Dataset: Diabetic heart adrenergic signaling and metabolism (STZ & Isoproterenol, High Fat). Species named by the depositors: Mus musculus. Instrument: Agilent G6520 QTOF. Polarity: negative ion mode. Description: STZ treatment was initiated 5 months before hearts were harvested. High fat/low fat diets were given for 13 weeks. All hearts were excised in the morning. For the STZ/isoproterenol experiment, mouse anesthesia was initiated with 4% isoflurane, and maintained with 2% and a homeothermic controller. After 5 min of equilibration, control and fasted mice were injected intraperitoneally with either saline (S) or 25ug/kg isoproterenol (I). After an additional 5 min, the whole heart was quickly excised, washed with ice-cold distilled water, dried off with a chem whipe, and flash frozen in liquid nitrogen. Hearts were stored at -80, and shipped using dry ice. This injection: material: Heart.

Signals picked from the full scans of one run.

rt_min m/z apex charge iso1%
17.81 474.237 1.1e3 - -
17.81 333.158 9.1e2 - -
17.81 270.884 8.5e2 - -
17.83 446.222 1.1e3 - -
17.83 502.240 9.7e2 - -
17.83 565.257 8.4e2 - -
17.83 360.125 7.9e2 - -
17.83 436.263 7.4e2 - -
17.83 230.905 7.0e2 - -
17.85 309.084 8.7e2 - -
17.85 532.286 8.0e2 - -
17.85 619.311 7.4e2 - -
17.88 471.245 6.9e2 - -
17.90 161.831 1.2e3 - -
17.90 261.111 8.6e2 - -
17.90 525.312 8.4e2 - -
17.90 519.249 8.2e2 - -
17.90 415.258 7.9e2 - -
17.90 361.167 7.7e2 - -
17.90 671.314 7.5e2 - -
17.90 699.343 7.3e2 - -
17.90 543.266 6.9e2 - -
17.91 514.271 8.7e2 - -
17.93 516.274 8.0e2 - -
17.93 663.326 8.0e2 - -
17.93 727.327 7.4e2 - -
17.93 316.049 7.3e2 - -
17.93 392.221 7.3e2 - -
17.93 377.168 6.8e2 - -
17.95 418.215 1.2e3 - -
17.95 448.252 1.1e3 - -
17.95 547.281 6.9e2 - -
17.95 451.280 6.8e2 - -
17.96 475.268 9.6e2 - -
17.98 459.280 1.2e3 - -
17.98 607.347 8.3e2 - -
17.98 276.205 7.2e2 - -
18.00 486.232 1.0e3 - -
18.00 532.291 1.0e3 - -
18.00 389.105 8.7e2 - -
18.00 527.259 7.2e2 - -
18.00 283.248 6.8e2 - -
18.03 406.228 8.3e2 - -
18.03 441.108 7.6e2 - -
18.03 332.106 7.3e2 - -
18.05 529.264 1.3e3 - -
18.05 432.247 1.2e3 - -
18.05 321.174 1.2e3 - -
18.05 958.208 8.0e2 - -
18.06 446.226 9.6e2 - -
18.06 409.264 7.3e2 - -
18.08 138.929 9.1e2 - -
18.08 546.290 7.5e2 - -
18.08 216.900 6.8e2 - -
18.10 270.892 1.1e3 - -
18.11 289.053 9.4e2 - -
18.11 260.906 8.3e2 - -
18.11 431.151 7.8e2 - -
18.13 318.245 9.2e2 - -
18.13 341.015 8.8e2 - -
18.13 361.166 7.5e2 - -
18.15 460.216 9.7e2 - -
18.15 208.058 7.3e2 - -
18.15 197.947 7.0e2 - -
18.15 431.165 6.9e2 - -
18.16 116.950 1.1e3 - -
18.16 582.339 9.4e2 - -
18.16 380.882 6.7e2 - -
18.18 418.210 9.2e2 - -
18.20 517.258 1.3e3 1 47
18.20 474.243 1.0e3 - -
18.20 511.279 6.7e2 - -
18.21 263.098 1.2e3 - -
18.21 445.244 1.0e3 - -
18.21 502.242 9.5e2 - -
18.21 276.208 8.9e2 - -
18.21 358.137 7.3e2 - -
18.23 347.192 1.1e3 - -
18.23 329.076 9.7e2 - -
18.23 317.087 8.7e2 - -
18.23 304.153 8.1e2 - -
18.23 431.256 7.3e2 - -
18.23 436.259 6.9e2 - -
18.23 321.174 6.7e2 - -
18.25 317.082 9.4e2 - -
18.25 271.087 7.4e2 - -
18.25 506.270 7.3e2 - -
18.25 277.108 6.8e2 - -
18.26 402.119 8.2e2 - -
18.28 409.259 1.0e3 - -
18.28 472.227 1.0e3 - -
18.28 375.164 9.1e2 - -
18.28 671.306 8.3e2 - -
18.28 502.249 7.7e2 - -
18.28 493.228 7.4e2 - -
18.28 451.290 7.1e2 - -
18.28 401.176 7.0e2 - -
18.30 460.213 8.1e2 - -
18.30 389.120 7.5e2 - -
18.31 270.886 1.3e3 - -
18.31 278.138 1.2e3 - -
18.31 365.208 1.1e3 - -
18.31 404.210 8.8e2 - -
18.31 288.050 7.2e2 - -
18.33 233.085 1.1e3 - -
18.33 346.076 7.9e2 - -
18.33 424.256 7.2e2 - -
18.35 446.226 9.2e2 - -
18.36 419.229 1.0e3 - -
18.36 331.088 8.5e2 - -
18.36 485.246 8.2e2 - -
18.38 311.887 1.3e3 - -
18.38 365.213 1.0e3 - -
18.38 418.218 9.3e2 - -
18.38 276.035 8.8e2 - -
18.38 516.267 8.2e2 - -
18.38 527.253 7.4e2 - -
18.38 217.086 6.8e2 - -
18.40 477.245 1.3e3 - -
18.40 332.113 7.8e2 - -
18.40 212.916 6.7e2 - -
18.41 415.158 7.9e2 - -
18.41 417.244 6.8e2 - -
18.43 275.090 1.2e3 - -
18.43 259.906 1.0e3 - -
18.43 219.074 8.8e2 - -
18.43 321.177 8.7e2 - -
18.43 415.260 7.2e2 - -
18.43 216.899 6.8e2 - -
18.45 326.011 8.2e2 - -
18.45 288.054 7.7e2 - -
18.45 458.199 7.4e2 - -
18.45 291.090 7.3e2 - -
18.46 448.250 1.2e3 - -
18.46 459.282 1.0e3 - -
18.46 203.079 9.1e2 - -
18.46 346.864 8.8e2 - -
18.46 189.063 7.9e2 - -
18.46 546.286 7.2e2 - -
18.46 208.060 7.0e2 - -
18.48 390.110 7.6e2 - -
18.48 334.124 7.3e2 - -
18.49 347.073 1.3e3 - -
18.49 250.967 1.3e3 - -
18.49 290.891 1.3e3 - -
18.49 472.234 9.8e2 - -
18.49 619.317 6.8e2 - -
18.51 432.239 9.0e2 - -
18.51 502.251 8.3e2 - -
18.51 531.277 8.2e2 - -
18.51 333.157 7.4e2 - -
18.51 828.958 6.9e2 - -
18.53 418.215 1.0e3 - -
18.53 529.271 1.0e3 - -
18.53 464.255 9.0e2 - -
18.53 389.248 7.6e2 - -
18.53 607.347 7.6e2 - -
18.53 211.919 6.8e2 - -
18.54 325.153 8.9e2 - -
18.54 276.039 8.7e2 - -
18.54 389.106 7.2e2 - -
18.54 506.273 6.7e2 - -
18.56 432.244 9.3e2 - -
18.56 161.035 9.0e2 - -
18.58 406.229 9.6e2 - -
18.58 370.848 8.6e2 - -
18.58 256.946 7.8e2 - -
18.58 304.149 7.0e2 - -
18.59 290.888 1.2e3 - -
18.59 486.237 7.8e2 - -
18.59 442.846 7.2e2 - -
18.61 145.041 1.3e3 - -
18.63 828.950 8.4e2 - -
18.63 195.021 7.8e2 - -
18.63 532.285 7.0e2 - -
18.64 196.987 8.8e2 - -
18.64 477.311 7.8e2 - -
18.64 271.083 7.5e2 - -
18.64 276.207 7.4e2 - -
18.66 262.995 1.3e3 - -
18.66 409.260 9.2e2 - -
18.66 519.261 8.8e2 - -
18.66 424.255 6.9e2 - -
18.68 477.252 1.3e3 - -
18.68 211.066 1.3e3 - -
18.69 517.259 1.1e3 - -
18.69 486.229 8.0e2 - -
18.69 591.310 7.1e2 - -
18.71 309.084 1.1e3 - -
18.71 177.028 1.0e3 - -
18.71 465.234 9.7e2 - -
18.71 499.253 9.6e2 - -
18.71 141.006 8.0e2 - -
18.71 460.218 7.8e2 - -
18.71 330.921 7.4e2 - -
18.71 316.045 7.1e2 - -
18.73 133.001 1.1e3 - -
18.73 492.292 8.1e2 - -
18.73 192.057 8.1e2 - -
18.73 406.227 7.8e2 - -
18.73 318.131 7.6e2 - -
18.73 275.089 7.6e2 - -
18.74 255.218 1.0e3 - -
18.76 117.009 7.4e2 - -
18.78 517.254 1.2e3 - -
18.79 515.260 1.3e3 - -
18.79 472.233 7.5e2 - -
18.79 546.285 7.5e2 - -
18.79 479.244 7.1e2 - -
18.79 212.915 6.7e2 - -
18.81 465.229 1.1e3 - -
18.81 253.002 8.1e2 - -
18.81 331.084 7.6e2 - -
18.83 446.225 8.9e2 - -
18.83 460.218 8.3e2 - -
18.83 304.152 7.1e2 - -
18.84 388.113 1.3e3 - -
18.84 147.019 1.1e3 - -
18.84 346.861 9.9e2 - -
18.84 502.236 8.6e2 - -
18.84 138.930 8.5e2 - -
18.84 389.100 7.8e2 - -
18.86 116.920 7.6e2 - -
18.86 256.942 6.9e2 - -
18.86 248.958 6.7e2 - -
18.88 249.023 1.2e3 - -
18.88 445.243 9.4e2 - -
18.88 329.074 9.4e2 - -
18.88 136.881 8.5e2 - -
18.88 492.286 7.1e2 - -
18.88 317.081 6.9e2 - -
18.88 440.850 6.9e2 - -
18.89 326.007 1.1e3 - -
18.91 448.252 9.2e2 - -
18.91 260.905 8.4e2 - -
18.91 215.903 7.1e2 - -
18.93 347.196 9.2e2 - -
18.94 491.245 1.3e3 - -
18.96 365.211 9.7e2 - -
18.96 130.984 8.0e2 - -
18.96 276.033 7.5e2 - -
18.98 314.888 9.9e2 - -
18.98 637.317 9.3e2 - -
18.98 402.976 8.1e2 - -
18.99 459.284 1.1e3 1 49
18.99 238.966 1.0e3 - -
18.99 607.349 9.9e2 - -
18.99 341.013 8.4e2 - -
18.99 431.252 7.2e2 - -
18.99 348.862 6.8e2 - -
19.01 391.230 8.1e2 - -
19.03 477.250 1.2e3 - -
19.03 196.983 1.0e3 - -
19.03 238.963 9.1e2 - -
19.03 474.250 6.8e2 - -
19.04 530.296 1.2e3 - -
19.04 531.278 8.4e2 - -
19.04 173.066 8.0e2 - -
19.04 216.904 7.9e2 - -
19.06 418.214 1.2e3 - -
19.06 504.273 1.1e3 - -
19.06 291.082 6.8e2 - -
19.08 532.294 9.2e2 - -
19.08 464.251 7.9e2 - -
19.08 285.081 7.2e2 - -
19.08 415.262 6.8e2 - -
19.09 230.903 1.1e3 - -
19.12 448.250 1.2e3 - -
19.14 513.269 1.1e3 - -
19.14 365.869 1.0e3 - -
19.14 486.236 8.3e2 - -
19.16 458.198 7.8e2 - -
19.17 262.993 1.2e3 - -
19.17 419.245 1.1e3 - -
19.17 276.032 7.2e2 - -
19.19 459.286 1.2e3 - -
19.19 275.091 9.8e2 - -
19.19 485.237 7.8e2 - -
19.21 711.906 7.0e2 - -
19.21 436.260 6.9e2 - -
19.22 274.869 1.3e3 - -
19.22 278.138 1.1e3 - -
19.22 365.875 7.6e2 - -
19.22 506.278 7.5e2 - -
19.24 311.886 1.2e3 - -
19.24 176.886 7.8e2 - -
19.26 431.255 7.5e2 - -
19.26 208.058 7.2e2 - -
19.27 253.001 8.1e2 - -
19.27 347.078 7.5e2 - -
19.27 474.252 7.5e2 - -
19.27 138.973 7.2e2 - -
19.27 485.248 6.8e2 - -
19.29 176.969 8.3e2 - -
19.29 330.902 7.4e2 - -
19.29 440.851 6.8e2 - -
19.31 211.066 1.2e3 - -
19.31 418.214 9.5e2 - -
19.31 314.890 7.4e2 - -
19.31 88.981 7.0e2 - -
19.31 472.223 6.9e2 - -
19.31 591.305 6.8e2 - -
19.31 341.011 6.7e2 - -
19.32 348.893 1.3e3 - -
19.32 531.276 7.9e2 - -
19.32 391.234 7.2e2 - -
19.32 532.283 7.2e2 - -
19.34 275.087 7.1e2 - -
19.36 490.263 1.3e3 - -
19.36 212.917 7.0e2 - -
19.37 416.247 1.2e3 - -
19.37 432.243 1.0e3 - -
19.37 1009.963 7.3e2 - -
19.37 271.083 7.2e2 - -
19.39 138.929 8.7e2 - -
19.41 418.211 1.2e3 - -
19.41 256.944 7.1e2 - -
19.42 326.005 7.3e2 - -
19.42 304.155 7.1e2 - -
19.42 216.900 6.8e2 - -
19.44 250.967 1.3e3 - -
19.44 346.861 1.0e3 - -
19.44 333.162 8.8e2 - -
19.44 643.331 8.1e2 - -
19.44 321.177 7.1e2 - -
19.47 331.089 7.3e2 - -
19.47 192.056 6.7e2 - -
19.49 440.854 7.1e2 - -
19.49 582.331 6.9e2 - -
19.49 276.033 6.7e2 - -
19.51 959.935 1.2e3 - -
19.51 459.284 1.1e3 - -
19.51 173.063 7.8e2 - -
19.51 326.011 7.0e2 - -
19.54 637.325 9.4e2 - -
19.54 465.227 9.2e2 - -
19.54 420.228 7.0e2 - -
19.56 444.219 1.2e3 - -
19.56 530.292 1.0e3 - -
19.56 333.157 7.7e2 - -
19.56 516.270 7.3e2 - -
19.56 283.250 6.8e2 - -
19.57 174.046 1.1e3 - -
19.57 235.910 1.1e3 - -
19.57 230.905 8.9e2 - -
19.57 275.090 8.2e2 - -
19.61 582.342 7.0e2 - -
19.66 329.079 7.9e2 - -
19.66 235.097 6.9e2 - -
19.66 256.947 6.8e2 - -
19.67 177.028 8.3e2 - -
19.67 283.249 8.1e2 - -
19.67 828.957 8.1e2 - -
19.67 236.909 7.7e2 - -
19.67 486.230 7.5e2 - -
19.69 419.238 8.6e2 - -
19.69 475.271 8.3e2 - -
19.69 711.912 6.8e2 - -
19.69 607.354 6.7e2 - -
19.71 416.250 1.3e3 - -
19.71 272.871 1.2e3 - -
19.71 490.270 1.0e3 - -
19.71 260.906 7.9e2 - -
19.71 318.867 7.6e2 - -
19.71 607.346 7.5e2 - -
19.71 531.272 6.8e2 - -
19.72 445.260 9.5e2 - -
19.72 475.276 8.6e2 - -
19.72 330.912 8.6e2 - -
19.72 402.980 7.4e2 - -
19.72 195.021 6.7e2 - -
19.74 290.890 1.1e3 - -
19.74 174.050 9.3e2 - -
19.74 404.212 7.9e2 - -
19.74 347.197 7.5e2 - -
19.74 485.244 7.2e2 - -
19.74 451.287 7.0e2 - -
19.74 532.288 6.9e2 - -
19.75 116.920 8.3e2 - -
19.75 517.256 8.2e2 - -
19.77 365.209 8.7e2 - -
19.79 504.278 1.2e3 - -
19.79 159.834 8.3e2 - -
19.79 276.034 7.8e2 - -
19.79 271.087 7.1e2 - -
19.80 259.909 1.1e3 - -
19.80 448.247 9.2e2 - -
19.80 502.238 7.3e2 - -
19.82 477.247 1.2e3 - -
19.82 505.256 1.2e3 - -
19.84 959.943 9.0e2 - -
19.84 314.891 9.0e2 - -
19.84 176.971 7.3e2 - -
19.84 321.180 6.8e2 - -
19.85 174.047 9.0e2 - -
19.87 673.335 8.2e2 - -
19.87 409.261 7.5e2 - -
19.87 297.807 7.1e2 - -
19.87 235.097 6.9e2 - -
19.89 491.245 1.3e3 - -
